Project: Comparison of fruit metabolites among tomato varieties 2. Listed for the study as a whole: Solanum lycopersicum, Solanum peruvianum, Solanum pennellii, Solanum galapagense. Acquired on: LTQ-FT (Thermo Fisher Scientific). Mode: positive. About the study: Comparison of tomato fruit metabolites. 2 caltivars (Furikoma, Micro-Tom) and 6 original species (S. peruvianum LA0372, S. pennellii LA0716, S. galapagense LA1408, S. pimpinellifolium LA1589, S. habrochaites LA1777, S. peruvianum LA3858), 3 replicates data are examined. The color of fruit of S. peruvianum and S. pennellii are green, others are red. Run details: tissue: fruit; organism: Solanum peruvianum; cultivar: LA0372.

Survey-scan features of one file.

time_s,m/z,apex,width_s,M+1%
2833,1140.619,7.9e3,17,-
2838,688.523,1.2e4,9,-
2838,311.995,1.1e4,22,-
2839,266.233,1.6e4,33,-
2839,470.358,9.3e3,38,-
2839,1123.602,9.1e3,21,-
2839,1142.664,7.1e3,12,-
2839,780.522,4.4e3,24,-
2841,785.584,8.8e3,16,-
2843,698.544,8.7e3,33,-
2845,1495.765,9.6e3,17,-
2846,897.632,1.1e4,40,-
2848,698.560,5.0e4,38,-
2848,309.998,2.4e4,26,-
2848,644.495,1.5e4,10,-
2848,780.538,9.1e3,31,-
2850,728.572,1.0e4,37,-
2853,699.562,2.5e4,33,-
2853,1120.733,9.4e3,14,-
2859,1080.627,1.8e4,39,-
2860,308.001,2.7e4,80,-
2860,600.469,2.0e4,18,-
2860,1495.762,1.8e4,9,-
2860,698.538,6.9e3,16,-
2866,610.262,9.0e3,37,-
2868,471.348,1.7e4,30,-
2868,384.312,1.5e4,7,-
2868,493.330,1.4e4,32,-
2868,378.020,6.1e3,11,-
2868,541.273,5.2e3,9,-
2869,488.374,3.0e4,32,32
2869,897.632,8.4e3,19,-
2873,556.443,2.3e4,11,-
2873,502.390,1.9e4,21,-
2873,508.400,1.3e4,11,-
2873,509.304,1.3e4,19,-
2873,1123.718,7.1e3,14,-
2874,236.186,8.5e3,16,-
2874,811.398,7.9e3,21,-
2874,469.348,7.0e3,18,-
2874,410.762,6.9e3,7,-
2876,1079.624,3.0e4,32,-
2876,235.175,5.0e3,37,-
2878,381.036,2.0e4,11,-
2878,249.206,1.4e4,48,-
2880,782.587,2.0e4,92,-
2880,266.233,1.9e4,25,-
2880,488.367,5.7e3,26,-
2882,309.995,5.7e3,25,-
2883,468.420,3.7e4,9,46
2883,380.042,6.2e3,35,-
2885,512.417,2.0e4,12,-
2889,541.282,2.7e4,56,-
2889,378.045,1.0e4,25,-
2889,553.596,8.2e3,18,-
2890,381.036,2.7e4,27,-
2890,468.413,9.8e3,14,-
2892,235.174,4.6e3,14,-
2894,540.939,1.1e4,23,-
2896,1253.536,1.6e4,62,77
2896,609.241,7.8e3,50,-
2896,611.278,6.3e3,23,-
2897,468.390,1.7e4,14,-
2897,355.285,1.5e4,11,-
2899,812.424,7.5e3,13,-
2901,1126.692,1.3e4,30,-
2901,1123.716,6.6e3,36,-
2903,1123.605,8.9e3,34,-
2905,308.001,2.3e4,13,-
2905,1103.707,1.1e4,48,-
2905,784.560,6.3e3,21,-
2905,810.940,6.2e3,20,-
2906,614.485,8.8e3,23,-
2906,746.563,8.1e3,18,-
2906,1142.655,7.5e3,12,-
2908,424.364,2.0e4,13,-
2910,415.198,8.3e3,30,-
2910,716.525,8.2e3,7,-
2910,1118.681,5.6e3,16,-
2912,540.938,1.3e4,18,-
2914,381.036,2.2e4,20,-
2914,271.188,7.9e3,14,-
2915,1140.661,4.8e4,617,-
2915,702.538,1.2e4,20,-
2917,309.998,2.3e4,58,-
2917,236.186,7.0e3,30,-
2917,236.177,5.6e3,18,-
2919,1140.618,6.2e3,57,-
2921,380.337,1.3e4,11,-
2922,1119.692,6.2e3,25,-
2924,470.358,1.4e4,46,-
2924,810.381,1.2e4,105,65
2924,469.347,6.8e3,44,-
2926,658.511,1.2e4,21,-
2926,380.040,5.5e3,16,-
2926,235.185,4.6e3,12,-
2928,1255.542,8.4e3,16,-
2928,394.307,7.2e3,18,-
2929,784.559,3.4e3,18,-
2931,541.282,2.1e4,7,-
2931,716.525,8.0e3,14,-
2933,783.543,9.7e3,34,-
2935,746.565,1.1e4,20,-
2935,756.494,7.3e3,9,-
2935,376.023,5.9e3,21,-
2937,394.314,1.0e4,16,-
2938,308.001,2.2e4,13,-
2938,811.398,7.8e3,14,-
2940,235.113,4.1e3,16,-
2942,700.537,1.5e4,27,-
2944,540.621,5.8e3,12,128
2944,378.020,4.3e3,18,-
2946,381.036,2.5e4,25,-
2946,570.459,2.1e4,20,-
2946,810.886,1.1e4,13,-
2946,1255.533,1.0e4,14,-
2946,380.041,7.5e3,41,-
2946,1102.667,7.3e3,11,-
2946,235.175,6.7e3,18,-
2947,266.233,1.5e4,18,-
2947,1126.692,9.9e3,77,-
2947,811.904,8.3e3,18,-
2949,236.186,6.8e3,31,-
2951,378.046,1.2e4,18,-
2951,489.359,1.2e4,9,-
2951,311.995,8.7e3,27,-
2953,1139.615,9.3e3,39,-
2953,721.456,9.1e3,16,-
2953,1125.650,6.8e3,18,-
2953,571.461,4.9e3,13,-
2954,236.177,6.5e3,18,-
2956,309.998,2.5e4,61,-
2956,782.588,1.1e4,38,-
2956,470.357,9.5e3,14,-
2958,540.939,1.3e4,16,-
2960,732.564,1.1e4,18,-
2962,780.535,5.5e3,21,-
2964,469.348,8.8e3,18,-
2964,235.175,5.3e3,23,-
2965,695.466,1.4e4,153,-
2965,658.511,1.3e4,23,-
2965,1159.754,9.2e3,14,-
2965,745.504,5.8e3,14,-
2967,308.001,2.8e4,25,-
2967,266.233,1.6e4,9,-
2967,553.264,9.2e3,16,-
2967,1140.620,8.8e3,32,-
2967,610.213,5.4e3,20,-
2967,236.177,5.3e3,11,-
2967,1123.718,4.8e3,14,-
2969,1118.685,6.6e3,23,-
2972,266.233,1.8e4,20,-
2972,810.883,9.3e3,14,-
2972,1125.647,6.8e3,13,-
2974,482.406,1.7e4,20,-
2974,810.936,6.9e3,11,-
2976,1254.541,1.5e4,9,58
2976,236.178,6.5e3,14,-
2978,381.036,2.6e4,18,-
2980,308.001,2.5e4,14,-
2980,614.486,1.6e4,38,-
2980,382.030,1.6e4,36,-
2980,506.385,8.6e3,13,-
2981,336.327,1.1e4,7,-
2983,438.380,1.3e4,22,-
2983,609.241,5.8e3,69,-
2985,470.358,1.3e4,32,-
2989,607.266,1.7e4,344,-
2989,787.608,1.4e4,49,-
2989,1119.689,5.0e3,14,-
2990,541.282,3.0e4,93,-
2990,810.436,7.1e3,32,-
2992,311.995,1.0e4,22,-
2994,782.587,1.0e4,46,-
2994,541.612,8.1e3,15,-
2994,526.419,4.0e3,13,-
2996,553.262,9.4e3,16,-
2996,377.033,6.3e3,16,-
2998,381.036,2.4e4,22,-
2998,469.348,1.1e4,9,-
2998,394.353,9.7e3,20,-
2998,1125.646,7.9e3,25,-
2998,716.524,7.6e3,13,-
2999,309.998,2.5e4,16,-
2999,526.432,2.1e4,18,-
2999,541.273,6.7e3,20,-
3001,810.884,8.4e3,34,-
3003,266.233,1.5e4,81,-
3003,782.602,5.6e3,25,-
3005,1254.536,1.4e4,27,-
3007,999.562,2.3e4,27,55
3007,782.552,2.1e4,55,-
3007,812.421,7.7e3,16,-
3007,378.048,6.1e3,14,-
3009,381.035,2.4e4,11,-
3009,309.998,2.0e4,18,-
3009,541.615,1.0e4,59,-
3009,810.434,8.9e3,16,-
3009,391.279,8.0e3,9,-
3010,391.285,5.5e4,9,-
3010,382.030,2.2e4,144,-
3010,610.296,9.5e3,38,-
3010,311.995,5.9e3,13,-
3014,468.420,2.4e4,16,-
3014,540.604,1.4e4,67,-
3016,811.385,4.6e3,9,-
3018,415.198,9.8e3,18,-
3018,611.278,7.6e3,31,-
3019,796.588,6.6e3,13,-
3021,307.997,7.7e3,15,-
3023,381.036,2.2e4,15,-
3027,249.206,1.4e4,55,-
3027,553.597,1.2e4,24,-
3027,395.316,9.4e3,11,-
3027,810.936,8.0e3,33,-
3027,236.178,6.2e3,43,-
3029,811.921,2.5e4,186,-
3029,309.998,2.3e4,18,-
3029,539.623,1.3e4,18,-
3029,787.608,1.1e4,35,-
3031,818.414,1.5e4,107,94
3031,756.556,1.4e4,29,-
3031,697.483,1.1e4,13,-
3031,470.357,1.0e4,26,-
3031,1140.616,6.7e3,31,-
3032,810.383,1.0e4,42,-
3032,377.033,5.6e3,26,-
3034,553.262,1.4e4,22,-
3034,1103.705,1.3e4,44,-
3034,461.400,1.2e4,13,-
3034,610.297,1.0e4,20,-
3034,609.308,6.2e3,11,-
3036,351.290,2.3e4,6,-
3036,394.353,1.1e4,26,-
3038,1495.767,1.0e4,18,-
3040,188.017,8.2e3,13,-
3042,609.291,3.2e4,58,-
3042,143.061,9.5e3,39,-
3042,811.400,8.7e3,15,-
3042,609.241,6.1e3,27,-
3043,309.998,2.9e4,28,-
3043,381.036,2.7e4,18,-
3043,308.001,2.6e4,7,-
3043,1126.693,1.1e4,43,-
3043,235.144,9.6e3,7,-
3043,1254.538,6.7e3,24,-
3043,810.435,6.6e3,29,-
3045,235.183,3.7e4,7,-
3047,810.397,1.9e4,131,-
3049,1118.680,5.0e3,16,-
3051,381.036,2.6e4,11,-
3051,488.374,1.5e4,15,-
3051,611.276,6.9e3,20,-
3053,308.001,2.4e4,34,-
3056,415.199,1.0e4,11,-
3056,1101.660,7.8e3,53,-
3062,236.182,1.0e4,49,-
3062,611.277,7.9e3,47,-
3066,381.036,2.4e4,15,-
3066,470.357,1.1e4,45,-
3066,811.400,8.8e3,51,-
3068,235.183,4.4e4,11,-
3068,541.617,1.1e4,28,-
3071,1254.539,1.1e4,23,-
3071,1124.608,7.5e3,15,-
3071,783.556,7.4e3,42,-
3075,309.998,2.4e4,19,-
3075,818.415,1.3e4,17,-
3075,311.995,8.7e3,34,-
3075,609.309,4.5e3,11,-
3077,787.609,1.0e4,47,-
3079,553.263,1.1e4,21,-
3079,716.539,6.5e3,15,-
3083,249.206,1.4e4,92,-
3083,818.916,8.4e3,15,-
3083,810.576,5.4e3,13,-
3087,291.196,1.4e4,8,-
3090,381.036,2.3e4,47,-
3090,309.998,2.0e4,9,-
3090,610.297,8.3e3,47,-
3092,266.233,1.2e4,69,-
3092,425.378,7.7e3,25,-
3092,1140.616,6.7e3,23,-
3092,716.524,6.6e3,53,-
3094,607.292,7.8e3,45,-
3096,609.291,3.2e4,19,-
3096,376.023,5.3e3,44,-
3096,236.178,4.4e3,17,-
3096,235.174,4.4e3,11,-
3098,818.414,1.1e4,32,90
3098,810.883,8.3e3,21,-
3098,745.503,7.5e3,30,-
3098,810.936,7.2e3,19,-
3098,1102.666,5.9e3,19,-
3100,188.018,5.5e3,13,-
3104,541.282,2.2e4,17,-
3106,812.424,7.3e3,19,-
3106,307.997,5.0e3,8,-
3107,939.609,8.7e3,26,-
3109,778.558,1.3e4,15,-
3111,1124.720,6.0e3,16,-
3113,308.001,2.5e4,34,-
3113,615.500,2.2e4,33,-
3113,777.554,1.6e4,27,-
3113,540.605,1.0e4,11,114
3113,469.348,6.8e3,35,-
3113,1118.689,5.6e3,23,-
3117,1066.647,1.1e4,13,-
3119,553.263,1.0e4,55,-
3119,616.504,7.9e3,13,-
3122,308.001,2.8e4,13,-
3122,956.633,2.8e4,26,65
3122,607.266,2.1e4,80,-
3122,376.023,4.3e3,24,-
3124,381.036,2.7e4,18,-
3126,553.597,1.0e4,33,-
3126,1101.661,7.7e3,33,-
3126,1140.616,6.6e3,11,-
3126,235.185,6.4e3,25,-
3128,541.282,2.4e4,33,-
3129,540.604,1.1e4,31,-
3129,811.402,9.1e3,11,-
3131,1066.646,1.5e4,29,-
3131,810.382,1.0e4,24,-
3133,308.001,2.5e4,7,-
3133,609.310,6.8e3,54,-
3135,609.241,6.5e3,33,-
3138,611.288,4.8e4,130,-
3138,468.421,4.4e4,16,26
3142,474.395,2.3e4,24,-
3142,818.917,1.0e4,24,-
3142,611.276,1.0e4,24,-
3142,468.414,7.0e3,11,-
3144,308.001,3.2e4,13,-
3144,309.998,2.7e4,61,-
3144,457.369,2.6e4,40,-
3144,1065.644,2.4e4,33,-
3144,246.659,2.1e4,16,-
3144,1495.768,1.2e4,20,-
3144,610.296,1.1e4,16,-
3144,237.187,8.0e3,27,-
3146,381.036,2.6e4,20,-
3146,370.772,2.2e4,13,-
3146,382.030,2.0e4,29,-
3146,515.898,1.9e4,7,-
3146,609.299,1.5e4,69,-
3146,1254.540,1.1e4,72,-
3146,236.177,7.8e3,20,-
3146,1118.686,7.4e3,11,-
3148,600.419,3.0e4,18,20
3148,1123.606,1.3e4,13,-
3148,601.420,1.0e4,16,-
3148,740.497,7.8e3,11,-
3148,810.436,7.7e3,45,-
3149,609.291,4.5e4,13,-
3149,1139.613,1.1e4,27,-
3149,469.347,8.3e3,106,-
3151,308.001,3.0e4,20,-
3151,1253.535,1.7e4,54,-
3151,235.175,8.1e3,20,-
3155,608.267,6.0e3,34,-
3157,540.450,6.4e3,16,-
3158,1255.540,8.7e3,13,-
3158,380.042,7.3e3,43,-
3158,1102.662,6.4e3,16,-
3160,599.411,3.2e4,23,-
3160,617.422,1.8e4,27,-
3160,553.596,1.3e4,14,-
3160,599.399,6.9e3,16,-
3162,618.424,1.2e4,20,-
3162,812.422,8.9e3,20,-
3164,609.291,3.4e4,43,-
3164,609.242,7.2e3,30,-
3165,381.036,2.4e4,36,-
3165,600.411,9.6e3,29,-
3165,425.378,7.7e3,14,-
3169,379.044,4.8e3,27,-
3171,308.001,2.6e4,18,-
3171,382.030,1.4e4,49,-
3171,628.500,6.3e3,9,-
3173,309.998,2.4e4,66,-
3173,810.381,1.1e4,14,-
3178,1123.716,1.0e4,38,-
3178,470.358,1.0e4,126,-
3178,643.590,7.5e3,43,-
3180,1125.647,1.1e4,83,-
3180,377.046,7.7e3,34,-
3182,359.739,7.8e3,14,-
3183,297.290,1.6e4,14,-
3183,810.883,7.3e3,22,-
3183,235.174,5.0e3,18,-
3185,611.277,6.5e3,34,-
3187,818.916,1.1e4,47,-
3187,266.233,9.6e3,51,-
3189,553.597,1.3e4,53,-
3189,540.939,8.8e3,16,-
3191,540.448,8.0e3,17,-
3196,311.995,9.4e3,22,-
3196,810.943,5.3e3,26,-
3198,1125.689,5.1e4,195,31
